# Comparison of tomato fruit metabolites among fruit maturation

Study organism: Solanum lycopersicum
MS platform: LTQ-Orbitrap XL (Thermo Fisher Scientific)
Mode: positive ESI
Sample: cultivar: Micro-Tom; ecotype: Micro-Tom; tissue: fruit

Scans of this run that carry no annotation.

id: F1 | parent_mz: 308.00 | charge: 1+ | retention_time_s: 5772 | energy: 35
#1 266.08 -- 100
#2 289.73 -- 69

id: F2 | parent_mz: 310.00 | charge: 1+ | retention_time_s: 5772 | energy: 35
#1 267.72 -- 21
#2 281.84 -- 100
#3 289.13 -- 61

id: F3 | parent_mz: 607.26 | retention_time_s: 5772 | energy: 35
#1 606.87 -- 100

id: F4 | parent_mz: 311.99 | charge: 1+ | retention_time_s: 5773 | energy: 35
#1 241.84 -- 100
#2 250.11 -- 54
#3 268.76 -- 58
#4 310.06 -- 37

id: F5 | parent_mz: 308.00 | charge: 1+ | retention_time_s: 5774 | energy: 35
#1 279.76 -- 62
#2 289.74 -- 100
#3 293.16 -- 81

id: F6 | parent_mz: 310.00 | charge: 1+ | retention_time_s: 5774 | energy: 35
#1 273.25 -- 64
#2 291.01 -- 100

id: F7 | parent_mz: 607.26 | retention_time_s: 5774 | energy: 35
#1 606.89 -- 100

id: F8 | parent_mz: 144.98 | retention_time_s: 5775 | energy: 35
#1 144.43 -- 100

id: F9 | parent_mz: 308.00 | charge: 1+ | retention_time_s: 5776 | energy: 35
#1 191.85 -- 38
#2 279.80 -- 28
#3 284.20 -- 95
#4 289.83 -- 100

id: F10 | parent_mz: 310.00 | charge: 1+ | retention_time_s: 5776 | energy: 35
#1 267.17 -- 14
#2 267.79 -- 100
#3 281.29 -- 22
#4 282.80 -- 29

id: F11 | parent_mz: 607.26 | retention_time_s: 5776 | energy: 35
#1 606.94 -- 100

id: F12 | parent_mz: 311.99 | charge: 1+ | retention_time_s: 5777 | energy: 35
#1 234.04 -- 28
#2 269.30 -- 44
#3 285.72 -- 84
#4 294.82 -- 100
